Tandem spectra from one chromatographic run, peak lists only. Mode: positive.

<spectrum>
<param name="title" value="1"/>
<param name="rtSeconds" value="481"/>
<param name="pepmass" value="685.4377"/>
<m_z>685.4368 685.5619</m_z>
<I>1.00 0.01</I>
</spectrum>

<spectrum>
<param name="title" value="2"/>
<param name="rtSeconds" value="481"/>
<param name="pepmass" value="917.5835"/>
<m_z>480.2561 503.2354 520.2477 521.2502 547.2265 552.2725 553.2788 565.2472 566.2509 579.2576 580.2659 581.2665 606.2481 607.2545 608.2612 609.2626 638.2656 639.2823 640.2877 641.2921 799.5509 800.5563 858.5720 859.5800 885.5552 886.5576 887.5642 917.5848</m_z>
<I>0.04 0.08 0.04 0.05 0.04 0.14 0.04 0.20 0.05 0.50 0.23 0.07 0.12 0.28 0.10 0.04 0.05 0.92 0.43 0.09 0.09 0.06 0.06 0.04 0.40 0.27 0.10 1.00</I>
</spectrum>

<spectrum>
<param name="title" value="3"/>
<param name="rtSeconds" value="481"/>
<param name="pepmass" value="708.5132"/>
<m_z>383.1362 398.2754 439.1996 440.1975 495.2640 496.2663 497.2704 498.2949 551.3265 552.3298 553.3344 607.3915 608.3958 609.4091 639.4979 640.5000 641.5037 663.4546 664.4587 665.4620 676.5092 687.4739 705.4838 705.5410 706.3676 706.5320 706.6498 708.5117</m_z>
<I>0.04 0.08 0.16 0.05 0.83 0.25 0.06 0.03 1.00 0.38 0.06 0.96 0.47 0.09 0.22 0.08 0.02 0.71 0.34 0.09 0.04 0.03 0.04 0.05 0.04 0.02 0.03 0.04</I>
</spectrum>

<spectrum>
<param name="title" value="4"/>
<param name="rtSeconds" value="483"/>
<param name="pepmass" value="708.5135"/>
<m_z>90.9475 181.0652 398.2786 439.1959 440.1982 495.1952 495.2624 496.2686 497.2655 551.3275 552.3298 553.3347 607.3910 608.3961 609.3959 639.4944 640.4984 641.4984 663.4540 664.4565 665.4588 676.5040 687.4674 688.4759 705.5061 705.5421 706.3587 706.5540</m_z>
<I>0.02 0.02 0.04 0.13 0.04 0.02 0.86 0.29 0.05 1.00 0.41 0.06 0.84 0.43 0.10 0.18 0.06 0.02 0.73 0.32 0.06 0.02 0.02 0.02 0.02 0.02 0.02 0.03</I>
</spectrum>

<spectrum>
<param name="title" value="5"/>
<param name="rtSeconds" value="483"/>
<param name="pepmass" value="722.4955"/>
<m_z>439.1976 495.2632 496.2654 551.3262 552.3301 553.3323 607.3903 608.3942 663.4556 664.4552 685.4368 686.4406</m_z>
<I>0.02 0.11 0.03 0.11 0.05 0.01 0.11 0.05 0.06 0.03 1.00 0.27</I>
</spectrum>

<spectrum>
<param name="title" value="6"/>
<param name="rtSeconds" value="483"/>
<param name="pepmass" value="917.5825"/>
<m_z>480.2424 503.2434 504.2433 521.2489 547.2330 552.2708 553.2809 565.2426 566.2494 579.2607 580.2629 581.2659 606.2480 607.2543 608.2649 609.2626 638.2752 639.2804 640.2850 641.2886 799.5573 800.5625 858.5732 885.5568 886.5615 887.5624 888.5757 917.5835</m_z>
<I>0.04 0.10 0.05 0.08 0.04 0.13 0.05 0.17 0.06 0.49 0.20 0.08 0.08 0.24 0.15 0.05 0.06 0.90 0.37 0.10 0.07 0.06 0.06 0.41 0.23 0.11 0.03 1.00</I>
</spectrum>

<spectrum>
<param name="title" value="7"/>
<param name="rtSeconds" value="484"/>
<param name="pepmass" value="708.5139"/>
<m_z>158.0406 398.2751 439.1976 440.1990 495.2620 496.2655 497.2709 551.3267 552.3295 553.3366 554.3339 607.3914 608.3932 609.3983 639.4966 640.5029 663.4550 664.4588 665.4532 676.4990 677.4985 687.4650 705.3848 705.5074 705.5537 706.3611 706.5624 706.6292</m_z>
<I>0.02 0.03 0.12 0.05 0.80 0.29 0.06 1.00 0.36 0.09 0.02 0.95 0.42 0.06 0.15 0.06 0.60 0.26 0.07 0.03 0.03 0.02 0.02 0.04 0.05 0.04 0.02 0.02</I>
</spectrum>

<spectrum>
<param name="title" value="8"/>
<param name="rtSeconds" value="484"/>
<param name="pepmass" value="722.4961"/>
<m_z>439.1982 495.2626 496.2657 551.3269 552.3298 553.3358 607.3909 608.3940 609.4048 663.4535 664.4576 685.4367 686.4407 687.4467 703.4462</m_z>
<I>0.02 0.12 0.04 0.12 0.05 0.01 0.10 0.05 0.01 0.06 0.04 1.00 0.29 0.02 0.01</I>
</spectrum>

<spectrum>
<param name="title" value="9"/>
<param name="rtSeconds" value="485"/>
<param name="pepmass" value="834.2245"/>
<m_z>149.0213 167.0339 223.0467 224.0500 225.0269 281.0379 284.9962 286.0010 297.0728 299.0503 300.0516 301.0474 341.0063 355.0615 356.0604 357.0584 358.0649 359.0180 371.0917 372.0972 373.0861 429.0811 430.0811 431.0821 445.1157 446.1139 831.6158 832.6201</m_z>
<I>0.05 0.05 0.44 0.05 0.13 0.11 0.14 0.05 0.15 0.41 0.15 0.07 0.08 1.00 0.41 0.20 0.06 0.27 0.30 0.09 0.12 0.17 0.07 0.09 0.09 0.04 0.08 0.07</I>
</spectrum>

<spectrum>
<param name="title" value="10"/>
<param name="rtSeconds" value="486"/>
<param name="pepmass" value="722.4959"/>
<m_z>439.1971 495.2637 496.2683 551.3275 552.3318 607.3916 608.3964 609.4001 663.4540 664.4561 685.4375 686.4410 687.4478 703.4498</m_z>
<I>0.02 0.13 0.04 0.13 0.06 0.11 0.05 0.01 0.07 0.03 1.00 0.30 0.01 0.01</I>
</spectrum>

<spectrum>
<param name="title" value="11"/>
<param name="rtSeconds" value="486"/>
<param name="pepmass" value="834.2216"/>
<m_z>223.0472 224.0492 225.0274 266.9851 281.0412 284.9989 285.9980 297.0708 298.0730 299.0505 300.0525 301.0518 341.0075 355.0619 356.0630 357.0615 358.0615 359.0208 360.0208 361.0219 371.0935 372.0943 373.0818 429.0844 430.0798 445.1123 831.6227 832.6191</m_z>
<I>0.27 0.09 0.13 0.03 0.07 0.15 0.04 0.09 0.03 0.36 0.11 0.07 0.03 1.00 0.38 0.15 0.04 0.19 0.05 0.04 0.24 0.13 0.05 0.12 0.08 0.08 0.10 0.05</I>
</spectrum>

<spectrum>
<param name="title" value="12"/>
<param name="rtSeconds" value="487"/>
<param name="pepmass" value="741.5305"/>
<m_z>137.1076 195.0452 197.0578 223.0767 379.1636 398.2740 400.2758 441.2557 442.2733 517.3805 569.4528 655.4907 656.4943 657.5007 685.4364 702.5352 703.5251 704.5284 738.4982 738.5705 738.7202 738.7891 739.4568 739.5123 739.5497 739.6115 739.7985 741.5320</m_z>
<I>0.01 0.02 0.01 0.01 0.01 0.03 0.02 0.01 0.02 0.01 0.02 0.16 0.06 0.01 0.03 0.02 0.01 0.02 0.01 0.03 0.01 0.03 0.01 0.01 0.02 0.02 0.02 1.00</I>
</spectrum>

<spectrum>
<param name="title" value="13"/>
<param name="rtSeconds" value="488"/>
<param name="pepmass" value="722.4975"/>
<m_z>105.0408 439.1982 495.2633 496.2668 551.3277 552.3297 589.4786 607.3927 608.3953 609.4108 663.4557 664.4594 685.4390 686.4424 720.5972 720.6622</m_z>
<I>0.01 0.04 0.10 0.05 0.12 0.03 0.04 0.10 0.04 0.01 0.06 0.03 1.00 0.28 0.01 0.02</I>
</spectrum>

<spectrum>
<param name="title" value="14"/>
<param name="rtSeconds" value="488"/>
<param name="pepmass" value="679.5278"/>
<m_z>123.0168 338.2950 364.3141 365.2193 365.3185 366.3179 383.2096 398.3903 399.2105 400.2921 401.2928 402.2928 403.2936 439.2038 495.2633 496.2633 551.3256 552.3259 607.3906 608.3945 640.5286 641.5342 642.5253 663.4516 676.5105 676.6091 677.5203 679.5328</m_z>
<I>0.05 0.04 1.00 0.04 0.27 0.04 0.05 0.05 0.06 0.38 0.13 0.13 0.05 0.04 0.23 0.04 0.12 0.09 0.23 0.08 0.53 0.28 0.05 0.10 0.14 0.03 0.14 0.44</I>
</spectrum>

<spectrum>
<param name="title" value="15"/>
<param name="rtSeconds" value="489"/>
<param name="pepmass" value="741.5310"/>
<m_z>123.0155 175.0129 183.0441 195.0798 207.1140 267.1057 375.1667 398.2755 400.2816 420.2141 421.2184 441.2716 551.3307 569.4515 570.4572 655.4948 656.4952 657.4972 702.5265 738.5014 738.5926 738.6414 738.7850 739.3631 739.5693 739.6666 739.7937 741.5305</m_z>
<I>0.01 0.01 0.01 0.01 0.01 0.01 0.01 0.02 0.01 0.02 0.01 0.02 0.01 0.03 0.01 0.27 0.08 0.03 0.01 0.01 0.01 0.01 0.02 0.01 0.02 0.01 0.02 1.00</I>
</spectrum>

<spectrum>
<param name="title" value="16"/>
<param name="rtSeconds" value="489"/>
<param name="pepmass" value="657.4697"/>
<m_z>90.9447 123.0171 195.0781 211.0767 350.2980 364.3152 365.3181 366.3161 377.2259 383.1832 388.2398 400.2906 401.2899 402.2911 403.2964 586.5165 587.5121 589.4809 590.4844 591.4874 622.4926 623.4985 625.5030 654.5308 654.5961 654.6686 655.5244 655.6706</m_z>
<I>0.08 0.08 0.03 0.03 0.04 0.32 0.09 0.04 0.04 0.03 0.05 0.34 0.11 0.11 0.08 0.07 0.05 1.00 0.38 0.07 0.09 0.04 0.03 0.45 0.06 0.06 0.25 0.04</I>
</spectrum>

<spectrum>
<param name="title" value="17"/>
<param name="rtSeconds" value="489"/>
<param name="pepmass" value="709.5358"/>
<m_z>277.1317 329.1631 416.1755 434.2481 453.2950 495.2626 496.2713 551.3283 552.3320 553.3514 607.3885 608.3904 639.4946 640.5056 663.4507 664.4532 706.3622 706.4797 706.5364 707.1774 707.3598 707.4266 707.5200 709.5374</m_z>
<I>0.02 0.03 0.02 0.06 0.06 0.16 0.04 0.14 0.06 0.03 0.13 0.07 0.05 0.07 0.08 0.05 0.03 0.04 0.08 0.05 0.03 0.04 0.05 1.00</I>
</spectrum>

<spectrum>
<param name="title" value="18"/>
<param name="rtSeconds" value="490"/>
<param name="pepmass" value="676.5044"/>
<m_z>197.0604 221.0968 364.3132 365.2271 365.3157 366.3203 378.2422 379.2393 383.2182 395.2386 398.3904 399.2052 400.2915 401.2957 402.2896 419.2705 420.2733 495.2620 640.5281 641.5309 642.5366 643.5245 673.5043 674.4628 674.5389 674.6174 674.6605 676.5069</m_z>
<I>0.03 0.02 1.00 0.04 0.27 0.03 0.02 0.03 0.04 0.04 0.03 0.02 0.29 0.08 0.10 0.11 0.04 0.03 0.55 0.27 0.04 0.03 0.10 0.03 0.06 0.02 0.04 0.11</I>
</spectrum>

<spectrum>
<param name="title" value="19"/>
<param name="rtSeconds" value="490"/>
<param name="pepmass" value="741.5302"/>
<m_z>105.0434 193.0624 223.0777 237.0966 420.2023 569.4582 570.4564 655.4913 656.4974 657.4997 738.5762 738.7910 739.5582 739.6528 741.5302</m_z>
<I>0.01 0.01 0.01 0.01 0.01 0.03 0.01 0.24 0.10 0.03 0.01 0.01 0.02 0.01 1.00</I>
</spectrum>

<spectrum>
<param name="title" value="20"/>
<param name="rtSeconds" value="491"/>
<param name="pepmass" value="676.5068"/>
<m_z>107.9399 143.0472 153.0285 183.0441 364.3128 365.2234 365.3173 366.3192 382.2043 383.2081 393.2230 395.2310 396.3594 397.2972 400.2913 401.2955 402.2884 419.2738 420.2707 551.3247 640.5266 641.5317 642.5383 643.5325 673.5066 673.5479 674.5254 676.5042</m_z>
<I>0.01 0.02 0.03 0.02 1.00 0.04 0.26 0.02 0.03 0.03 0.02 0.05 0.02 0.02 0.22 0.04 0.09 0.16 0.03 0.01 0.63 0.24 0.05 0.02 0.08 0.06 0.04 0.11</I>
</spectrum>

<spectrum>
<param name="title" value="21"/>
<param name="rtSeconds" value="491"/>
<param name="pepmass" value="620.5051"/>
<m_z>137.0350 165.1060 191.0872 207.1206 208.1249 287.9351 289.9327 291.9277 310.2066 311.2121 329.9486 331.9445 338.2029 351.9530 393.9651 395.9580 413.9710 415.9636 455.9851 457.9774 475.9920 477.9859 540.0049 541.0063 558.0143 617.4822 618.5125 620.5023</m_z>
<I>0.04 0.07 0.06 0.37 0.05 0.04 0.05 0.05 0.21 0.04 0.04 0.10 0.10 0.09 0.17 0.07 0.18 0.08 0.19 0.06 0.21 0.41 1.00 0.11 0.28 0.05 0.07 0.14</I>
</spectrum>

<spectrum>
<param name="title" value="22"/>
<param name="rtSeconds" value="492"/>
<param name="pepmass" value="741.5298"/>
<m_z>164.0602 251.1113 291.1439 420.2088 569.4539 570.4559 589.4870 615.4986 655.4918 656.4958 657.4949 658.4948 738.5076 738.5772 738.7750 739.4230 739.5486 739.5958 739.6822 739.7884 741.5292</m_z>
<I>0.01 0.01 0.01 0.01 0.03 0.01 0.01 0.01 0.22 0.10 0.01 0.01 0.01 0.01 0.01 0.01 0.01 0.01 0.01 0.01 1.00</I>
</spectrum>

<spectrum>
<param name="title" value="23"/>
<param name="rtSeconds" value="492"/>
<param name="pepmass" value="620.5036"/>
<m_z>105.0414 137.0362 165.1060 191.0877 207.1208 208.1245 310.2054 311.2112 331.9455 338.2020 339.1935 351.9517 373.9574 393.9633 395.9583 413.9706 415.9676 455.9830 475.9883 477.9854 478.9909 540.0051 541.0061 558.0152 617.4976 618.5071 618.5933 620.5044</m_z>
<I>0.06 0.05 0.08 0.06 0.53 0.09 0.29 0.08 0.10 0.09 0.07 0.07 0.07 0.19 0.05 0.15 0.12 0.15 0.18 0.32 0.05 1.00 0.11 0.38 0.06 0.07 0.06 0.15</I>
</spectrum>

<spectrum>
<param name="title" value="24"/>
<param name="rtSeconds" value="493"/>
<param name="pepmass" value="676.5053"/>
<m_z>153.0280 195.1570 364.3130 365.2217 365.3160 366.3172 380.2116 381.2130 382.2100 383.2100 384.2159 395.2341 396.2292 398.3934 400.2934 419.2714 420.2761 551.3348 640.5275 641.5322 642.5313 643.5330 673.4295 673.5071 673.6033 674.5049 674.5611 676.5081</m_z>
<I>0.03 0.02 1.00 0.02 0.23 0.02 0.02 0.02 0.05 0.09 0.02 0.03 0.02 0.02 0.05 0.17 0.03 0.02 0.54 0.21 0.04 0.02 0.03 0.09 0.03 0.03 0.04 0.06</I>
</spectrum>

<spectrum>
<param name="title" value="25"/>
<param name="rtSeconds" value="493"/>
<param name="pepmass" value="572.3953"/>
<m_z>87.9899 107.0557 116.0252 117.0291 123.0139 123.0924 137.0355 163.0569 165.1061 179.0497 181.0626 195.0786 209.0632 211.0790 235.1159 237.0986 239.1092 249.1258 281.1270 288.1803 292.1750 337.1519 535.2694 569.4544 570.4891 570.5958 572.3920</m_z>
<I>0.08 0.06 1.00 0.15 0.08 0.05 0.05 0.04 0.07 0.05 0.08 0.05 0.10 0.06 0.06 0.10 0.07 0.04 0.06 0.05 0.06 0.04 0.11 0.11 0.09 0.06 0.80</I>
</spectrum>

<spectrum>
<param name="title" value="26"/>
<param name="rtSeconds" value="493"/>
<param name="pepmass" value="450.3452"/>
<m_z>83.0542 141.0099 143.0072 162.1045 183.0263 183.0618 184.0667 185.0584 186.0615 221.0985 366.3365 375.2117 389.3038 391.2001 414.3687 422.3492 450.3434</m_z>
<I>0.02 0.03 0.02 0.02 0.02 1.00 0.19 0.30 0.03 0.03 0.02 0.02 0.02 0.02 0.03 0.02 0.36</I>
</spectrum>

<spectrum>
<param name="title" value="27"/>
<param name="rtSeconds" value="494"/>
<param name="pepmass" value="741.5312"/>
<m_z>123.0171 191.0477 195.0448 325.1624 569.4515 570.4564 655.4929 656.4958 657.5025 738.7762 739.3622 739.5838 739.6558 739.7883 741.5300</m_z>
<I>0.01 0.01 0.01 0.01 0.02 0.01 0.23 0.11 0.03 0.01 0.01 0.02 0.01 0.01 1.00</I>
</spectrum>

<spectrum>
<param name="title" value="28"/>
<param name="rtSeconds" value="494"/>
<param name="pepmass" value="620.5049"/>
<m_z>105.0418 137.0370 165.1060 191.0875 207.1211 208.1245 269.9236 287.9341 310.2054 311.2098 331.9432 338.2029 339.1835 351.9520 393.9642 413.9693 415.9655 455.9838 457.9785 475.9896 477.9846 540.0046 541.0098 558.0168 617.4805 618.4928 618.6002 620.5040</m_z>
<I>0.06 0.06 0.18 0.08 0.75 0.13 0.06 0.07 0.29 0.11 0.11 0.16 0.17 0.06 0.22 0.17 0.15 0.23 0.06 0.21 0.39 1.00 0.09 0.29 0.07 0.07 0.06 0.17</I>
</spectrum>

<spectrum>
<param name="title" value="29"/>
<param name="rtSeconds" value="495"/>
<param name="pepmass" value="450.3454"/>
<m_z>140.0019 141.0095 142.0150 163.0525 167.0503 179.0549 183.0091 183.0617 184.0656 185.0582 186.0625 193.0661 207.0802 209.0605 223.0770 233.0981 237.0999 251.0739 261.1071 277.1250 279.1412 319.1440 389.2077 414.3640 447.3476 448.3409 448.4491 450.3471</m_z>
<I>0.02 0.03 0.02 0.03 0.02 0.02 0.02 1.00 0.14 0.34 0.02 0.04 0.02 0.02 0.02 0.02 0.03 0.05 0.02 0.03 0.03 0.03 0.02 0.02 0.03 0.02 0.02 0.38</I>
</spectrum>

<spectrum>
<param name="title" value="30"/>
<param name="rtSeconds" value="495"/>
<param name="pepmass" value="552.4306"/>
<m_z>95.0556 107.0570 119.0595 121.0734 123.0904 133.0776 147.0942 149.0721 157.0804 158.0853 159.0957 161.1100 171.0951 173.1136 177.1462 181.0699 185.1129 191.1258 205.1407 209.1148 231.1581 336.2380 459.3568 460.3653 472.3646 473.3681 550.6277 552.4271</m_z>
<I>0.05 0.05 0.13 0.05 0.08 0.06 0.07 0.06 0.09 0.05 0.08 0.07 0.07 0.06 0.07 0.06 0.08 0.06 0.24 0.05 0.06 0.13 0.12 0.07 0.12 0.05 1.00 0.05</I>
</spectrum>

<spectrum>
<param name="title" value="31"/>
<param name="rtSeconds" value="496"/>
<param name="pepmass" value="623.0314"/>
<m_z>137.0359 165.1060 191.0909 207.1205 208.1237 287.9358 289.9317 291.9254 310.2059 311.2090 329.9486 331.9448 338.2019 339.2047 351.9508 393.9642 413.9687 415.9664 455.9821 457.9774 475.9919 477.9864 540.0044 541.0126 558.0128 620.5060 621.5052 623.0322</m_z>
<I>0.06 0.17 0.05 0.66 0.10 0.04 0.04 0.04 0.27 0.10 0.04 0.04 0.14 0.05 0.06 0.16 0.09 0.10 0.15 0.05 0.12 0.26 0.73 0.09 0.23 0.15 0.12 1.00</I>
</spectrum>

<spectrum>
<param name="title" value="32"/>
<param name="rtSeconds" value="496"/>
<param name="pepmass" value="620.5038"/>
<m_z>137.0354 165.1061 191.0882 207.1210 208.1233 289.9297 310.2057 311.2107 331.9452 333.9423 338.2014 339.1848 340.1864 351.9477 353.9446 393.9652 413.9720 415.9646 455.9843 457.9773 475.9885 477.9856 478.9849 540.0046 541.0082 558.0154 617.4956 620.5050</m_z>
<I>0.06 0.19 0.11 1.00 0.11 0.05 0.42 0.11 0.11 0.05 0.23 0.16 0.05 0.07 0.06 0.19 0.11 0.11 0.14 0.07 0.22 0.33 0.05 0.93 0.08 0.29 0.06 0.28</I>
</spectrum>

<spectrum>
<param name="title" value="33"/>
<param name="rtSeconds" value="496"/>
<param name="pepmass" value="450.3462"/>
<m_z>123.0150 123.0515 140.0015 141.0103 162.1066 183.0614 184.0650 185.0580 186.0615 193.0661 197.0678 203.0940 205.0696 265.0919 318.3036 346.3328 393.1875 414.3623 447.2652 450.3458</m_z>
<I>0.03 0.02 0.03 0.04 0.03 1.00 0.17 0.29 0.04 0.03 0.02 0.02 0.02 0.02 0.02 0.02 0.02 0.03 0.04 0.37</I>
</spectrum>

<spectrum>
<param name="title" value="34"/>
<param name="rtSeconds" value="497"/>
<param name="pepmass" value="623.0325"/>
<m_z>105.0419 137.0354 165.1054 191.0895 207.1205 208.1245 289.9342 310.2059 311.2102 331.9439 333.9414 338.2030 339.2097 351.9507 367.2514 393.9642 413.9707 415.9680 455.9817 457.9788 475.9886 477.9851 540.0034 541.0074 558.0177 620.5039 621.5022 623.0308</m_z>
<I>0.06 0.07 0.15 0.07 0.78 0.15 0.06 0.40 0.08 0.13 0.05 0.18 0.08 0.08 0.05 0.22 0.06 0.09 0.15 0.06 0.17 0.37 1.00 0.12 0.25 0.20 0.16 0.98</I>
</spectrum>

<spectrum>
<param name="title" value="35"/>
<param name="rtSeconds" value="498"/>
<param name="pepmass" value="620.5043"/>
<m_z>137.0371 165.1060 189.1064 191.0877 207.1200 208.1236 289.9304 290.9165 310.2052 311.2081 331.9469 338.2031 339.1847 351.9507 367.2527 393.9634 413.9702 415.9647 455.9837 475.9904 477.9838 540.0046 541.0053 558.0137 559.0190 617.4895 618.5972 620.5032</m_z>
<I>0.08 0.20 0.06 0.11 1.00 0.16 0.06 0.06 0.51 0.14 0.12 0.19 0.36 0.07 0.08 0.18 0.15 0.12 0.25 0.27 0.44 0.97 0.13 0.33 0.06 0.09 0.10 0.27</I>
</spectrum>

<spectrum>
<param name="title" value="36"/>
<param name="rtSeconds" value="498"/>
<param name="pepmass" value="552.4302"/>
<m_z>95.0560 105.0414 119.0587 121.0733 123.0898 133.0751 135.0570 145.0773 147.0926 157.0797 171.0973 173.1107 175.1279 183.0953 191.1240 197.1138 203.1638 205.1397 209.1144 231.1592 309.2068 336.2343 380.3011 459.3597 472.3663 473.3768 550.6263 552.4352</m_z>
<I>0.08 0.07 0.14 0.08 0.09 0.09 0.11 0.16 0.07 0.11 0.10 0.10 0.10 0.10 0.09 0.08 0.09 0.48 0.09 0.08 0.08 0.17 0.07 0.15 0.25 0.08 1.00 0.10</I>
</spectrum>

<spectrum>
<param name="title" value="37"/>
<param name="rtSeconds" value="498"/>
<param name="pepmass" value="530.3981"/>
<m_z>79.0229 103.0260 105.0415 106.0440 123.0143 163.0519 173.1119 177.0664 181.0619 209.0650 216.0841 228.0894 230.1010 242.1098 256.1197 291.1513 316.1669 320.1520 332.1501 334.1704 335.1733 348.1824 426.3240 527.2860 527.4376 527.4810 528.5501 530.3965</m_z>
<I>0.01 0.02 0.62 0.07 0.02 0.02 0.01 0.02 0.01 0.02 0.01 0.02 0.04 0.02 0.06 0.01 0.02 0.02 0.02 0.26 0.05 0.02 0.01 0.02 0.02 0.02 0.01 1.00</I>
</spectrum>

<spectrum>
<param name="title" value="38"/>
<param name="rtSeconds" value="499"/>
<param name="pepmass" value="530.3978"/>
<m_z>79.0214 103.0261 105.0417 106.0452 123.0161 193.0701 228.0853 229.0905 230.0994 231.1007 237.0957 242.1039 256.1176 267.1062 316.1532 320.1540 332.1666 334.1718 335.1739 409.3381 438.3365 473.3195 527.4456 527.4777 530.3979</m_z>
<I>0.02 0.04 0.70 0.05 0.03 0.02 0.02 0.02 0.06 0.01 0.02 0.07 0.03 0.02 0.02 0.04 0.02 0.28 0.09 0.01 0.02 0.02 0.02 0.03 1.00</I>
</spectrum>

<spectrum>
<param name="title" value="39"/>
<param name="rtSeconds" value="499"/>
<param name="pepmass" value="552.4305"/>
<m_z>95.0551 105.0421 119.0584 121.0750 133.0767 147.0928 149.1108 157.0775 159.0943 161.1113 165.1062 171.0952 177.1443 185.1120 191.1254 195.0971 197.1131 203.1614 205.1409 209.1122 211.1297 231.1570 267.1980 336.2345 459.3596 460.3641 472.3658 550.6262</m_z>
<I>0.09 0.09 0.15 0.21 0.15 0.12 0.10 0.16 0.14 0.14 0.09 0.15 0.10 0.11 0.17 0.09 0.11 0.10 0.38 0.08 0.10 0.09 0.09 0.13 0.22 0.10 0.21 1.00</I>
</spectrum>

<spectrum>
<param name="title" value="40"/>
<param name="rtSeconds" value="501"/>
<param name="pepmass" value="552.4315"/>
<m_z>107.0575 109.0732 119.0589 121.0742 133.0776 135.0573 145.0792 147.0935 149.1093 157.0776 159.0949 161.1115 165.1086 171.0975 173.1112 183.0982 191.1258 203.1623 205.1415 209.1143 211.1306 336.2367 349.2455 459.3585 460.3582 472.3678 473.3721 550.6260</m_z>
<I>0.12 0.10 0.21 0.12 0.11 0.12 0.18 0.10 0.11 0.13 0.10 0.10 0.09 0.12 0.16 0.13 0.13 0.10 0.44 0.12 0.12 0.24 0.10 0.23 0.13 0.29 0.13 1.00</I>
</spectrum>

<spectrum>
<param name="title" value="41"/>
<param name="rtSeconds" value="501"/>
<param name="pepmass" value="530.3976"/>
<m_z>103.0260 105.0415 106.0453 109.0718 123.0143 197.0627 209.0646 221.0596 221.1001 228.0857 230.1026 242.1054 256.1190 267.1182 283.2525 318.1441 320.1548 334.1723 335.1762 347.1786 527.4883 528.4736 530.3976</m_z>
<I>0.03 0.45 0.06 0.01 0.03 0.03 0.02 0.02 0.02 0.02 0.02 0.03 0.08 0.02 0.02 0.02 0.03 0.23 0.07 0.02 0.04 0.02 1.00</I>
</spectrum>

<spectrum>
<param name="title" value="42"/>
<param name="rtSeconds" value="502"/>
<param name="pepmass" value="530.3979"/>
<m_z>103.0236 105.0417 106.0462 137.0350 181.0621 195.0853 197.0588 211.0766 228.0857 229.0928 230.1023 242.1039 256.1175 257.1206 283.2534 288.1601 320.1540 321.1591 332.1545 333.1559 334.1714 335.1741 425.3312 426.3304 527.4760 528.4092 528.4563 530.3966</m_z>
<I>0.02 0.76 0.06 0.02 0.02 0.02 0.02 0.02 0.02 0.02 0.05 0.07 0.06 0.03 0.02 0.02 0.02 0.03 0.03 0.02 0.27 0.07 0.02 0.01 0.03 0.02 0.02 1.00</I>
</spectrum>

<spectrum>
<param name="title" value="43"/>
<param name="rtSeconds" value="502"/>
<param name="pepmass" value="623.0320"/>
<m_z>105.0416 137.0368 165.1069 191.0866 207.1207 208.1240 289.9376 310.2056 311.2098 329.9533 331.9455 338.2027 351.9518 367.2518 393.9643 413.9687 415.9679 455.9854 457.9816 475.9897 477.9874 478.9881 540.0037 541.0046 558.0150 620.5005 621.5079 623.0311</m_z>
<I>0.06 0.06 0.16 0.07 0.77 0.10 0.05 0.32 0.07 0.04 0.06 0.13 0.06 0.09 0.18 0.10 0.12 0.16 0.05 0.20 0.29 0.05 0.84 0.13 0.25 0.18 0.14 1.00</I>
</spectrum>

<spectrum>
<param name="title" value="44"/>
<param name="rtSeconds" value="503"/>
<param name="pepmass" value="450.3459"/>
<m_z>140.0019 141.0092 181.0634 183.0615 184.0660 185.0582 186.0588 198.0847 209.0570 277.1328 293.1187 347.1701 391.1919 391.2493 414.3661 422.3559 447.2707 448.3609 450.3449</m_z>
<I>0.02 0.03 0.03 1.00 0.16 0.34 0.02 0.02 0.02 0.02 0.02 0.02 0.02 0.02 0.02 0.02 0.02 0.02 0.47</I>
</spectrum>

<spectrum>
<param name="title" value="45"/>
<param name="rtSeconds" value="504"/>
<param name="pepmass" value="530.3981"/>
<m_z>103.0274 105.0415 106.0460 137.0338 149.0354 181.0650 195.0780 207.0832 209.0627 228.0874 229.0939 230.1015 242.1039 253.1284 256.1180 257.1155 316.1589 320.1508 332.1568 333.1590 334.1707 335.1736 347.1799 348.1860 527.2765 527.4776 528.4788 530.3975</m_z>
<I>0.01 0.60 0.05 0.01 0.02 0.02 0.02 0.01 0.03 0.04 0.02 0.04 0.03 0.02 0.05 0.02 0.01 0.03 0.05 0.02 0.22 0.06 0.02 0.02 0.01 0.02 0.03 1.00</I>
</spectrum>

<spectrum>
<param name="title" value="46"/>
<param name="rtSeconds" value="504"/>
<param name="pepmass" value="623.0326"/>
<m_z>105.0419 137.0348 165.1057 207.1204 208.1247 287.9389 289.9356 310.2062 331.9434 338.2014 339.2110 351.9518 353.9488 367.2530 393.9640 413.9713 415.9658 455.9822 457.9783 475.9922 477.9860 478.9798 540.0037 541.0045 558.0161 620.5023 621.5047 623.0316</m_z>
<I>0.05 0.05 0.13 0.66 0.06 0.04 0.05 0.23 0.12 0.09 0.05 0.06 0.04 0.09 0.19 0.14 0.14 0.17 0.07 0.21 0.39 0.06 1.00 0.09 0.31 0.19 0.13 1.00</I>
</spectrum>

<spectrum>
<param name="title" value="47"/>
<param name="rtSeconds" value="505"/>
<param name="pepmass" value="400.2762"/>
<m_z>137.0345 362.2419 400.2769</m_z>
<I>0.03 0.04 1.00</I>
</spectrum>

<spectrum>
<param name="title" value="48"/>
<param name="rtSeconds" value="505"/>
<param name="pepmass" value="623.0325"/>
<m_z>105.0425 207.1213 208.1218 310.2079 331.9457 333.9377 338.2036 351.9471 353.9453 367.2532 371.9597 391.9674 393.9650 395.9585 413.9687 415.9695 455.9822 457.9768 475.9922 477.9869 540.0044 541.0065 558.0161 559.0169 620.5046 621.3116 621.5128 623.0324</m_z>
<I>0.04 0.22 0.05 0.10 0.07 0.04 0.05 0.06 0.05 0.08 0.04 0.05 0.19 0.04 0.11 0.10 0.15 0.04 0.12 0.29 0.77 0.14 0.26 0.05 0.05 0.06 0.07 1.00</I>
</spectrum>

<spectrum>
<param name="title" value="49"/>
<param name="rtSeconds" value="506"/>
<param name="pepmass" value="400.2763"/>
<m_z>165.0312 237.0949 251.1114 343.1731 398.2604 400.2756</m_z>
<I>0.03 0.02 0.02 0.03 0.03 1.00</I>
</spectrum>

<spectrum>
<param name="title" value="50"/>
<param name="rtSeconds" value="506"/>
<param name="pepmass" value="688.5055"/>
<m_z>120.0168 123.0159 195.0781 197.0577 284.9978 308.1594 329.1494 355.0646 356.0677 359.0172 360.0239 361.0175 363.1689 392.1893 393.1919 394.1886 407.2390 410.1917 430.0765 431.0836 433.2933 685.4382 685.5439 685.6557 686.4395 686.5640 686.6622 688.5056</m_z>
<I>0.02 0.02 0.01 0.02 0.02 0.02 0.02 0.04 0.02 0.02 0.03 0.02 0.01 0.19 0.06 0.08 0.05 0.02 0.02 0.02 0.02 0.61 0.07 0.04 0.29 0.05 0.03 1.00</I>
</spectrum>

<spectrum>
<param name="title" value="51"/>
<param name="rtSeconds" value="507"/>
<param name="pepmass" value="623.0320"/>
<m_z>165.1058 207.1199 269.9249 289.9319 310.2043 329.9496 331.9445 338.2033 349.9541 351.9500 353.9495 367.2523 373.9578 393.9632 411.9749 413.9711 415.9671 455.9836 457.9793 475.9900 477.9867 478.9851 540.0031 541.0067 558.0151 620.5049 621.5034 623.0313</m_z>
<I>0.05 0.19 0.05 0.06 0.07 0.04 0.13 0.06 0.05 0.10 0.06 0.07 0.10 0.22 0.05 0.16 0.13 0.22 0.06 0.20 0.40 0.07 1.00 0.12 0.34 0.09 0.05 0.95</I>
</spectrum>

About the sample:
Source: Moorena bouillonii
Instrument: impact HD
Shrimp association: shrimp
Extract: dichloromethane-methanol (2:1)
Material: cyanobacterial biomass
Setting: Saipan
Latitude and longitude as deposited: 15.16 N, 145.70 E
Data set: Moorena bouillonii extracts
